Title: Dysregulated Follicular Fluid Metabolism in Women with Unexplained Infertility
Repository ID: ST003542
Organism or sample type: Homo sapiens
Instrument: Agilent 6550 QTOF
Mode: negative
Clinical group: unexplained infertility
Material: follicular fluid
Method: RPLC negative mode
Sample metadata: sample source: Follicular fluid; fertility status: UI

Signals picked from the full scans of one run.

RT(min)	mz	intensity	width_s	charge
6.58	309.1650	9.9e2	40	-
6.58	312.1177	8.7e2	74	-
6.58	271.0133	8.1e2	21	-
6.64	516.9989	1.4e3	20	-
6.64	557.0026	1.1e3	15	-
6.64	207.0011	8.9e2	17	-
6.64	570.9998	8.1e2	11	-
6.64	581.0100	6.9e2	16	-
6.67	631.3092	4.8e3	12	1
6.67	465.2409	2.4e3	32	1
6.67	406.9904	2.4e3	56	-
6.67	424.9990	2.0e3	15	-
6.67	280.9956	1.9e3	11	-
6.67	327.2586	1.9e3	31	-
6.67	411.1784	1.7e3	49	-
6.67	530.2915	1.3e3	25	-
6.67	535.0094	1.3e3	16	-
6.67	327.2135	1.1e3	46	-
6.67	435.1384	9.6e2	51	-
6.67	343.1826	9.0e2	20	-
6.67	589.0168	8.1e2	15	-
6.67	482.1600	6.9e2	36	-
6.70	665.2869	2.8e3	8	-
6.70	426.9933	2.2e3	9	-
6.70	312.9946	1.9e3	41	-
6.70	581.2647	1.8e3	9	-
6.70	447.1571	1.2e3	61	-
6.70	667.2849	1.2e3	8	-
6.70	421.2086	1.2e3	30	-
6.70	485.0638	1.1e3	25	-
6.70	343.1872	9.6e2	13	-
6.70	580.2621	6.6e2	12	-
6.70	507.2872	5.7e2	11	-
6.75	220.8478	2.8e3	177	-
6.75	510.9932	1.6e3	18	-
6.75	603.3128	1.5e3	10	-
6.75	233.1492	1.5e3	35	-
6.75	288.9895	1.4e3	7	-
6.75	531.0066	1.4e3	43	-
6.75	438.1327	1.1e3	58	-
6.75	585.0066	9.5e2	13	-
6.75	188.9934	9.4e2	31	-
6.75	188.8687	9.0e2	41	-
6.75	385.2277	8.8e2	24	-
6.75	168.8675	8.0e2	39	-
6.75	172.9531	6.3e2	25	-
6.77	392.9924	2.4e3	14	-
6.77	687.3340	1.9e3	12	-
6.77	459.1941	1.9e3	39	1
6.77	260.9907	1.8e3	25	-
6.77	210.9918	1.1e3	23	-
6.77	198.9504	7.4e2	12	-
6.77	154.9238	7.2e2	34	-
6.78	426.1128	1.7e3	47	-
6.78	537.0033	1.6e3	25	-
6.78	621.0487	1.3e3	33	-
6.78	518.9984	1.2e3	14	-
6.78	361.2314	1.1e3	47	-
6.78	168.8310	9.9e2	91	-
6.78	150.8575	9.3e2	53	-
6.78	561.1708	8.9e2	40	-
6.78	183.8758	8.6e2	59	-
6.78	258.8147	7.6e2	21	-
6.78	771.3698	5.8e2	18	-
6.82	501.0043	1.8e3	57	-
6.82	434.0026	8.0e2	21	-
6.82	183.0250	6.9e2	15	-
6.82	110.9058	6.4e2	13	-
6.86	184.8732	4.2e3	210	-
6.86	309.1996	1.3e3	87	-
6.86	553.1393	1.1e3	30	-
6.86	567.0138	1.1e3	15	-
6.86	428.1242	1.0e3	34	-
6.86	235.8533	1.0e3	91	-
6.86	219.0220	8.5e2	15	-
6.86	449.3095	8.5e2	15	-
6.86	456.0053	6.9e2	12	-
6.89	466.9988	2.6e3	67	-
6.89	269.1260	1.0e3	43	-
6.89	428.1135	8.8e2	36	-
6.89	619.0144	7.5e2	14	-
6.89	325.1959	7.3e2	20	-
6.89	629.0084	5.9e2	15	-
6.89	221.1136	5.8e2	22	-
6.95	416.9947	3.1e3	67	-
6.95	492.9978	2.0e3	12	-
6.95	429.1215	1.6e3	52	-
6.95	815.3923	1.3e3	24	-
6.95	212.9924	1.2e3	67	-
6.95	208.9982	1.1e3	13	-
6.95	561.0089	1.0e3	11	-
6.95	232.9982	1.0e3	16	-
6.95	335.2152	9.0e2	34	-
6.95	783.2196	7.8e2	10	-
6.95	312.2201	7.7e2	28	-
6.97	450.9985	2.6e3	24	-
6.97	709.3142	2.4e3	7	1
6.97	310.9873	2.3e3	56	-
6.97	625.2903	2.1e3	10	-
6.97	244.9827	1.9e3	38	-
6.97	208.9804	1.3e3	33	-
6.97	565.2419	1.3e3	25	-
6.97	563.0124	1.3e3	10	-
6.97	731.3593	1.2e3	11	-
6.97	522.2516	1.1e3	23	-
6.97	183.0016	9.6e2	37	-
6.97	753.3230	9.0e2	10	-
6.99	427.1194	4.0e3	47	-
6.99	388.9907	3.2e3	58	-
6.99	511.2815	2.7e3	33	-
6.99	555.0078	1.4e3	30	-
6.99	587.2251	1.1e3	25	-
6.99	567.2363	9.7e2	13	-
6.99	459.9959	8.8e2	27	-
6.99	241.1729	8.7e2	13	-
6.99	307.1848	7.8e2	13	-
6.99	881.4473	7.6e2	8	-
6.99	383.1836	5.9e2	19	-
7.03	311.2160	3.8e3	43	-
7.03	509.2660	3.1e3	33	1
7.03	230.8775	1.7e3	162	-
7.03	532.2826	1.3e3	15	-
7.03	531.2798	1.3e3	29	-
7.03	135.8915	7.0e2	26	-
7.03	266.7973	6.8e2	50	-
7.07	224.9909	1.8e3	119	-
7.07	460.2818	1.2e3	28	-
7.07	309.1692	8.9e2	23	-
7.07	209.8289	7.3e2	24	-
7.07	513.2624	6.4e2	14	-
7.11	228.8801	2.4e3	144	-
7.11	256.9986	1.4e3	18	-
7.11	491.2934	1.3e3	62	-
7.11	512.2823	9.7e2	24	-
7.11	383.1485	9.0e2	24	-
7.17	446.2825	3.0e3	30	-
7.17	344.9900	2.5e3	95	-
7.17	859.4175	2.1e3	20	1
7.17	166.9891	1.9e3	148	-
7.17	539.0062	1.5e3	49	-
7.17	164.9916	1.5e3	127	-
7.17	347.2143	1.4e3	18	-
7.17	289.0041	1.2e3	28	-
7.17	925.4752	1.1e3	9	-
7.17	869.4459	1.1e3	14	-
7.17	138.9168	9.2e2	31	-
7.18	356.9881	4.2e3	177	-
7.18	302.9854	2.9e3	274	-
7.18	278.9842	2.9e3	273	-
7.18	635.3390	2.4e3	9	-
7.18	141.8650	2.2e3	178	-
7.18	152.8788	1.2e3	57	-
7.18	169.0061	1.0e3	52	-
7.18	165.8348	6.7e2	35	-
7.23	568.9964	2.8e3	22	-
7.23	207.8319	2.6e3	144	-
7.23	225.8406	2.5e3	173	-
7.23	294.9859	1.7e3	49	-
7.23	499.2747	1.3e3	39	-
7.27	313.2317	2.9e3	41	-
7.27	320.9869	2.1e3	55	-
7.27	233.8575	1.6e3	171	-
7.27	208.9891	1.3e3	20	-
7.27	514.2754	1.2e3	32	-
7.27	188.9923	9.7e2	19	-
7.27	508.0335	8.0e2	23	-
7.33	903.4446	4.2e3	19	1
7.33	398.9940	3.2e3	77	-
7.33	282.9756	2.5e3	34	-
7.33	282.9951	2.1e3	50	-
7.33	913.4738	1.8e3	16	-
7.33	969.4982	1.5e3	14	-
7.33	431.3082	1.0e3	15	-
7.33	359.9980	9.5e2	12	-
7.33	224.8427	7.3e2	23	-
7.37	368.9876	4.8e3	140	-
7.37	394.9891	4.7e3	137	-
7.37	316.9811	4.0e3	153	-
7.37	322.9892	3.8e3	280	-
7.37	370.9907	3.0e3	178	-
7.37	338.9904	2.8e3	189	-
7.37	332.9878	2.4e3	114	-
7.37	130.9888	2.1e3	174	-
7.37	260.9916	2.0e3	29	-
7.37	474.2317	1.7e3	23	-
7.37	144.9901	1.3e3	23	-
7.37	218.0266	1.1e3	25	-
7.37	472.2848	8.7e2	16	-
7.39	342.9837	4.1e3	182	-
7.39	679.3646	3.7e3	11	-
7.39	324.9886	3.4e3	301	-
7.39	350.9913	3.4e3	113	-
7.39	447.1265	3.1e3	50	-
7.39	352.9864	2.8e3	126	-
7.39	230.9995	1.8e3	53	-
7.39	647.2367	1.7e3	34	-
7.39	250.9925	1.6e3	140	-
7.39	244.9965	1.5e3	21	-
7.39	407.2723	1.5e3	24	-
7.39	443.2558	1.4e3	11	-
